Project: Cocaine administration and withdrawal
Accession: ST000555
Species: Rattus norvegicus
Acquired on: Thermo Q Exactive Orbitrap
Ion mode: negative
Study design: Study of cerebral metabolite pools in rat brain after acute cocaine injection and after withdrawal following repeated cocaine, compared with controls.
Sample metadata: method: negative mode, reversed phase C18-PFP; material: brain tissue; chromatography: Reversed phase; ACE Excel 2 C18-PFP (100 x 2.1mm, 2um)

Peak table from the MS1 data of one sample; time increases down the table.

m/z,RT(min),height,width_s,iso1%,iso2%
328.0,3.11,1.2e4,4,-,-
225.1,3.11,1.1e4,4,-,-
996.1,3.11,7.3e3,6,-,-
632.8,3.11,6.7e3,3,-,-
813.9,3.11,6.1e3,4,-,-
346.3,3.11,5.8e3,3,-,-
511.0,3.12,4.3e4,3,20,7
507.0,3.12,3.8e4,3,29,-
754.0,3.12,3.6e4,3,39,-
998.7,3.12,3.4e4,2,38,-
751.9,3.12,3.2e4,2,53,-
773.8,3.12,2.6e4,3,-,-
629.8,3.12,2.5e4,3,50,17
996.7,3.12,2.3e4,3,61,-
775.9,3.12,2.1e4,2,60,-
756.0,3.12,2.1e4,2,30,30
750.0,3.12,1.2e4,3,51,-
787.9,3.12,1.2e4,2,-,-
771.7,3.12,1.1e4,3,64,-
789.9,3.12,1.1e4,3,-,-
791.8,3.12,1.1e4,3,-,-
789.0,3.12,1.0e4,3,-,-
892.6,3.12,9.9e3,4,-,-
790.8,3.12,9.5e3,2,-,-
744.6,3.12,8.9e3,4,-,-
524.9,3.12,8.6e3,3,-,-
588.8,3.12,7.8e3,2,-,-
980.3,3.12,7.5e3,2,-,-
300.1,3.12,7.2e3,4,-,-
873.9,3.12,5.8e3,2,-,-
628.8,3.13,1.5e4,2,-,-
527.0,3.13,1.1e4,4,-,-
822.4,3.13,7.8e3,3,-,-
562.3,3.13,6.9e3,3,-,-
415.2,3.13,6.8e3,8,-,-
385.2,3.13,6.2e3,4,-,-
700.8,3.13,2.0e4,2,-,-
326.0,3.13,1.4e4,4,27,-
793.0,3.13,1.2e4,3,-,-
235.1,3.13,1.1e4,2,-,-
796.0,3.13,7.2e3,4,-,-
895.9,3.13,6.7e3,2,-,-
694.3,3.13,5.5e3,5,-,-
793.8,3.14,2.2e4,1,27,-
702.8,3.14,1.6e4,4,42,-
995.2,3.14,1.0e4,4,-,-
740.9,3.14,6.6e3,4,45,-
887.5,3.14,6.3e3,3,-,-
959.6,3.14,5.7e3,4,-,-
458.1,3.15,2.0e4,3,37,-
858.6,3.15,8.1e3,2,-,-
550.2,3.15,5.9e3,2,-,-
859.1,3.16,9.1e3,3,-,-
500.2,3.16,6.8e3,3,-,-
223.1,3.17,7.0e3,2,-,-
717.4,3.17,1.1e4,3,34,-
988.4,3.17,7.1e3,5,-,-
361.2,3.18,1.2e4,2,-,-
989.4,3.18,7.5e3,4,-,-
881.1,3.18,5.8e3,3,-,-
431.2,3.19,2.0e4,2,22,14
974.7,3.21,1.1e4,2,-,-
158.1,3.21,6.1e3,3,-,-
740.5,3.21,5.6e3,4,-,-
285.1,3.21,8.8e3,2,-,-
740.0,3.21,8.7e3,3,-,-
691.4,3.21,8.3e3,2,38,-
946.5,3.22,7.2e3,2,84,-
488.2,3.23,1.9e4,2,35,-
838.8,3.23,8.2e3,1,-,-
376.1,3.23,7.6e3,2,-,-
965.3,3.24,1.1e4,1,45,-
951.5,3.24,1.1e4,2,64,-
458.2,3.26,2.0e4,2,36,-
403.3,3.26,7.1e3,3,-,-
346.2,3.26,1.5e4,2,23,-
409.3,3.26,1.2e4,2,-,-
742.3,3.26,1.1e4,4,-,-
941.4,3.26,6.5e3,3,90,-
741.4,3.26,5.8e3,4,-,-
676.1,3.27,2.0e4,3,19,16
694.9,3.27,1.7e4,3,28,24
359.1,3.27,1.6e4,2,-,-
967.3,3.27,1.2e4,2,52,-
926.5,3.27,8.2e3,3,-,-
936.2,3.27,7.7e3,3,-,-
801.6,3.28,9.9e3,2,34,-
800.7,3.28,8.2e3,3,-,-
811.9,3.28,5.7e3,2,-,-
944.6,3.28,5.7e3,5,-,-
263.0,3.29,1.2e4,2,28,-
969.9,3.29,1.1e4,3,-,-
801.3,3.29,1.1e4,4,32,-
390.2,3.29,9.8e3,2,-,-
197.0,3.30,8.2e3,3,-,-
918.2,3.30,6.0e3,2,-,-
746.3,3.30,6.5e3,3,-,-
638.1,3.30,6.4e3,3,-,-
914.0,3.30,6.2e3,5,71,-
322.2,3.30,6.2e3,2,-,-
333.1,3.31,8.9e3,2,-,-
745.8,3.31,8.2e3,2,-,-
588.2,3.31,6.5e3,3,32,-
787.7,3.31,5.9e3,4,-,-
476.2,3.32,1.1e4,2,29,-
243.2,3.32,8.3e3,3,-,-
985.6,3.32,6.4e3,4,96,-
997.8,3.32,6.0e3,4,-,-
780.4,3.33,1.2e4,2,39,-
850.9,3.33,6.9e3,6,41,-
240.1,3.33,6.5e3,3,-,-
708.5,3.34,6.9e3,3,48,-
784.4,3.34,6.5e3,3,-,-
988.4,3.34,8.3e3,4,-,-
987.2,3.34,6.4e3,2,-,-
304.1,3.35,2.0e4,2,16,-
719.2,3.35,1.1e4,3,41,-
405.3,3.35,8.8e3,2,24,-
899.5,3.35,7.3e3,3,-,-
350.2,3.36,1.8e4,2,26,14
493.4,3.36,1.3e4,2,32,-
359.3,3.36,6.4e3,3,-,-
995.1,3.36,6.3e3,2,-,-
279.2,3.37,5.7e3,3,25,-
292.2,3.38,1.3e4,2,20,21
796.6,3.38,1.1e4,2,-,-
409.3,3.38,8.2e3,2,-,-
190.1,3.38,6.9e3,2,-,-
431.2,3.38,3.0e4,2,33,24
460.2,3.38,2.3e4,2,-,-
633.4,3.38,1.3e4,5,-,-
213.1,3.38,1.1e4,2,-,-
430.4,3.38,7.4e3,4,-,-
597.4,3.38,7.3e3,3,-,-
946.6,3.39,1.3e4,4,-,-
968.8,3.39,6.7e3,4,-,-
215.1,3.39,6.5e3,3,-,-
538.4,3.39,6.4e3,3,-,-
945.7,3.39,5.6e3,5,-,-
720.7,3.40,3.7e4,2,-,-
540.3,3.40,1.6e4,2,-,-
946.3,3.40,1.6e4,3,37,-
322.2,3.40,1.0e4,2,-,-
966.0,3.40,9.6e3,2,78,-
931.5,3.40,9.1e3,3,-,-
721.4,3.40,8.7e3,5,-,-
957.1,3.40,6.6e3,3,65,-
488.3,3.41,1.3e4,2,-,-
931.8,3.41,8.2e3,5,-,-
815.5,3.42,5.9e3,6,-,-
281.2,3.42,1.7e4,2,20,-
201.1,3.42,5.6e3,7,-,-
787.6,3.43,1.1e4,3,-,-
818.6,3.43,8.1e3,2,70,-
487.4,3.43,6.8e3,4,-,-
324.3,3.44,1.6e4,2,18,-
788.4,3.44,1.0e4,4,-,-
783.3,3.45,1.6e4,5,-,-
853.5,3.45,9.6e3,4,37,-
980.6,3.45,7.5e3,2,-,-
373.2,3.45,6.3e3,2,-,-
937.3,3.46,2.9e4,3,-,-
634.6,3.46,1.7e4,2,-,-
905.8,3.46,1.7e4,3,-,-
993.7,3.46,1.4e4,3,55,-
990.0,3.46,1.3e4,3,38,18
978.6,3.46,1.1e4,2,-,-
774.2,3.46,9.9e3,3,-,-
947.8,3.46,9.5e3,3,-,-
944.5,3.46,7.6e3,2,-,-
963.0,3.46,7.1e3,6,-,-
924.0,3.46,6.3e3,6,-,-
419.2,3.46,6.2e3,2,-,-
939.4,3.46,6.1e3,3,-,-
381.3,3.46,1.3e4,2,36,-
925.7,3.46,1.2e4,4,-,-
979.3,3.46,7.9e3,6,-,-
948.5,3.46,6.5e3,2,77,-
882.3,3.46,5.8e3,3,-,-
824.8,3.47,1.6e4,3,50,-
925.1,3.47,1.5e4,4,79,-
792.5,3.47,9.5e3,4,-,-
980.0,3.47,9.0e3,3,-,-
493.3,3.48,9.1e3,2,41,-
938.9,3.48,8.0e3,6,43,-
443.3,3.48,6.7e3,2,-,-
887.1,3.48,6.3e3,2,57,-
917.3,3.48,5.7e3,3,-,-
792.1,3.49,2.5e4,2,-,-
386.3,3.49,1.2e4,2,21,-
195.1,3.49,8.4e3,3,-,-
938.4,3.49,6.6e3,5,-,-
164.1,3.49,5.8e3,3,-,-
477.3,3.49,5.5e3,2,-,-
995.9,3.50,1.4e4,3,-,-
848.9,3.50,1.1e4,6,-,-
759.1,3.50,8.2e3,1,-,-
467.1,3.51,1.2e4,2,28,18
848.5,3.51,1.1e4,4,-,-
802.5,3.51,8.7e3,3,-,-
323.2,3.51,7.7e3,2,-,-
870.2,3.51,7.7e3,3,-,-
239.0,3.51,6.9e3,5,-,-
801.7,3.51,2.4e4,2,20,-
758.2,3.51,6.3e3,4,-,-
873.5,3.51,5.5e3,9,-,-
965.1,3.52,3.3e4,3,-,-
375.1,3.52,1.2e4,2,-,-
723.8,3.53,4.3e4,4,13,-
708.6,3.53,1.5e4,2,31,-
654.5,3.53,1.2e4,2,-,-
849.6,3.53,1.0e4,2,-,-
922.7,3.53,8.1e3,3,-,-
415.2,3.53,6.5e3,2,-,-
207.1,3.53,6.3e3,3,-,-
820.5,3.53,6.0e3,3,72,-
619.0,3.54,2.7e4,2,-,-
682.5,3.54,9.3e3,2,18,-
872.6,3.55,1.2e4,4,-,-
377.2,3.55,8.2e3,2,38,-
923.2,3.55,5.8e3,4,-,-
875.4,3.56,6.0e3,3,-,-
748.0,3.58,2.9e4,2,-,-
715.6,3.58,1.4e4,3,21,-
375.1,3.58,9.4e3,2,-,-
875.9,3.58,7.1e3,5,30,-
944.3,3.58,6.7e3,5,85,-
944.1,3.59,1.1e4,3,-,-
997.5,3.59,1.1e4,3,-,-
892.1,3.59,5.8e3,3,-,-
798.8,3.60,2.9e4,2,-,-
487.4,3.60,1.9e4,3,36,-
638.9,3.60,1.5e4,2,-,-
598.1,3.60,1.4e4,2,-,-
489.4,3.60,9.4e3,2,32,-
755.7,3.60,9.0e3,2,-,-
677.2,3.60,5.8e3,3,27,-
372.2,3.60,5.7e3,2,-,-
473.4,3.60,9.7e3,2,38,-
639.4,3.60,7.2e3,3,-,-
716.0,3.60,5.8e3,4,-,-
908.8,3.61,6.6e3,3,86,-
637.5,3.61,6.0e3,1,-,-
457.2,3.62,2.8e4,2,21,11
880.3,3.62,1.5e4,2,24,-
934.7,3.62,9.9e3,3,-,-
929.6,3.62,7.9e3,2,30,-
795.2,3.63,2.6e4,4,-,-
865.3,3.63,1.2e4,3,-,-
901.4,3.63,6.7e3,2,-,-
928.8,3.63,6.1e3,3,-,-
816.5,3.64,1.2e4,2,-,-
928.1,3.64,8.9e3,3,-,-
629.0,3.64,6.2e3,2,-,-
794.6,3.64,3.8e4,2,44,-
758.4,3.64,1.4e4,3,-,-
428.3,3.64,1.1e4,5,-,-
995.3,3.64,1.0e4,4,43,-
742.1,3.64,8.2e3,2,-,-
568.6,3.65,1.3e4,2,-,-
805.7,3.65,7.7e3,4,45,-
945.8,3.65,5.9e3,3,-,-
957.5,3.65,5.9e3,5,-,-
243.1,3.65,5.6e3,6,-,-
410.2,3.66,3.7e4,2,31,5
221.1,3.66,7.4e3,3,-,-
943.2,3.67,6.7e3,3,-,-
915.8,3.68,3.8e4,3,44,-
898.7,3.68,1.9e4,2,32,-
903.5,3.68,1.2e4,3,59,-
826.3,3.68,1.1e4,1,-,-
984.8,3.68,5.6e3,4,-,-
934.3,3.68,3.4e4,1,18,-
926.7,3.68,1.3e4,4,-,-
955.8,3.68,8.3e3,3,-,-
986.1,3.68,7.8e3,4,-,-
408.3,3.68,6.6e3,4,-,-
933.5,3.69,2.9e4,3,-,-
143.1,3.69,1.9e4,4,16,-
945.1,3.69,9.9e3,3,-,-
405.3,3.69,9.3e3,3,-,-
987.0,3.69,9.1e3,2,-,-
944.4,3.69,7.8e3,3,-,-
546.2,3.69,6.4e3,2,-,-
197.1,3.69,6.2e3,3,-,-
893.2,3.70,5.8e3,2,26,-
694.4,3.71,3.1e4,3,-,-
938.4,3.71,1.5e4,4,29,22
430.3,3.71,8.6e3,4,35,-
982.7,3.71,6.4e3,3,-,-
745.9,3.71,5.6e3,4,-,-
345.3,3.71,5.6e3,2,-,-
726.7,3.72,3.6e4,2,27,-
581.3,3.72,1.4e4,3,-,-
909.6,3.72,8.6e3,3,-,-
968.7,3.72,8.5e3,4,-,-
777.5,3.73,2.2e4,2,40,-
993.9,3.73,1.1e4,3,-,-
745.3,3.73,1.1e4,3,-,-
879.2,3.73,1.6e4,2,28,-
880.0,3.73,6.3e3,3,-,-
356.3,3.73,6.0e3,2,-,-
622.4,3.73,5.9e3,4,-,-
257.1,3.74,3.6e4,2,11,-
905.3,3.74,2.3e4,4,32,-
806.1,3.74,1.1e4,2,-,-
589.4,3.74,6.6e3,2,-,-
806.7,3.74,6.2e3,4,-,-
241.1,3.75,2.1e4,2,17,-
905.1,3.76,1.6e4,4,47,-
755.1,3.76,9.8e3,2,-,-
364.3,3.76,6.7e3,2,-,-
601.2,3.76,6.0e3,2,-,-
907.9,3.77,4.0e4,3,-,-
751.5,3.77,1.1e4,2,-,-
341.2,3.77,7.3e3,2,-,-
947.8,3.77,7.2e3,2,-,-
996.6,3.77,5.8e3,5,-,-
487.4,3.77,5.8e3,4,-,-
820.5,3.78,7.1e3,2,55,-
641.5,3.78,5.6e3,3,51,-
974.1,3.78,2.9e4,3,-,-
902.3,3.78,1.6e4,5,53,-
802.2,3.78,1.3e4,3,47,-
973.7,3.79,2.8e4,3,46,-
872.7,3.79,1.4e4,3,40,-
984.8,3.79,1.1e4,4,-,-
430.4,3.79,8.7e3,3,-,-
330.2,3.79,8.4e3,2,26,-
980.1,3.80,1.2e4,3,78,-
765.0,3.80,6.4e3,2,-,-
614.9,3.81,4.3e4,2,-,-
980.7,3.81,1.0e4,5,57,-
991.8,3.81,6.6e3,4,-,-
589.3,3.81,6.2e3,3,-,-
789.4,3.81,6.0e3,3,48,-
491.6,3.81,5.8e3,2,-,-
764.4,3.81,5.7e3,4,-,-
820.0,3.82,1.6e4,2,55,-
936.0,3.83,1.1e4,2,-,-
228.3,3.83,8.5e3,3,-,-
479.2,3.83,6.4e3,2,-,-
439.3,3.83,5.8e3,4,-,-
281.2,3.83,1.2e4,3,-,-
610.5,3.83,7.4e3,2,-,-
936.7,3.83,5.8e3,5,-,-
665.8,3.84,3.8e4,2,-,-
532.4,3.84,1.0e4,2,-,-
494.2,3.84,9.1e3,3,27,-
886.4,3.84,6.0e3,4,-,-
843.6,3.84,5.8e3,4,-,-
998.8,3.85,2.0e4,4,68,-
887.9,3.85,1.6e4,3,-,-
601.3,3.85,9.5e3,3,30,22
698.2,3.85,8.7e3,3,34,-
249.1,3.85,7.5e3,3,-,-
364.2,3.86,1.6e4,2,17,-
923.2,3.86,1.3e4,2,21,-
363.2,3.86,8.3e3,2,-,-
317.2,3.87,9.5e3,2,-,-
708.0,3.87,6.3e3,3,-,-
279.3,3.87,5.6e3,2,-,-
346.1,3.88,1.8e4,2,22,-
570.3,3.88,1.7e4,2,41,19
941.4,3.88,1.0e4,2,-,-
874.5,3.88,6.8e3,5,-,-
748.8,3.88,6.6e3,7,-,-
477.4,3.88,3.3e4,2,19,-
609.8,3.88,1.8e4,2,-,-
762.5,3.88,1.6e4,3,-,-
499.3,3.88,1.1e4,2,21,-
307.1,3.88,5.6e3,3,-,-
650.5,3.89,1.5e4,2,-,-
430.4,3.89,8.0e3,3,-,-
513.3,3.89,7.1e3,2,-,-
796.9,3.90,1.5e4,4,-,-
813.4,3.90,1.3e4,2,21,-
930.8,3.90,1.1e4,2,-,-
994.8,3.90,9.4e3,4,70,-
697.9,3.90,9.3e3,1,-,-
250.6,3.91,9.3e3,3,-,-
292.3,3.91,7.4e3,2,-,-
614.8,3.92,9.2e3,3,-,-
269.1,3.92,4.1e4,2,17,-
863.8,3.92,2.3e4,3,28,-
648.4,3.92,7.3e3,3,-,-
852.2,3.92,6.8e3,3,-,-
225.1,3.92,6.7e3,4,-,-
309.2,3.92,6.6e3,2,34,-
483.3,3.92,6.4e3,2,-,-
373.3,3.92,6.3e3,4,-,-
413.2,3.93,1.0e4,2,-,-
781.7,3.93,7.0e3,3,44,-
436.3,3.93,6.2e3,2,-,-
720.8,3.93,6.0e3,3,-,-
781.8,3.94,1.2e4,2,26,-
586.2,3.94,1.1e4,3,17,-
931.4,3.94,7.5e3,3,61,24
639.5,3.95,1.4e4,4,-,-
810.6,3.95,7.3e3,3,-,-
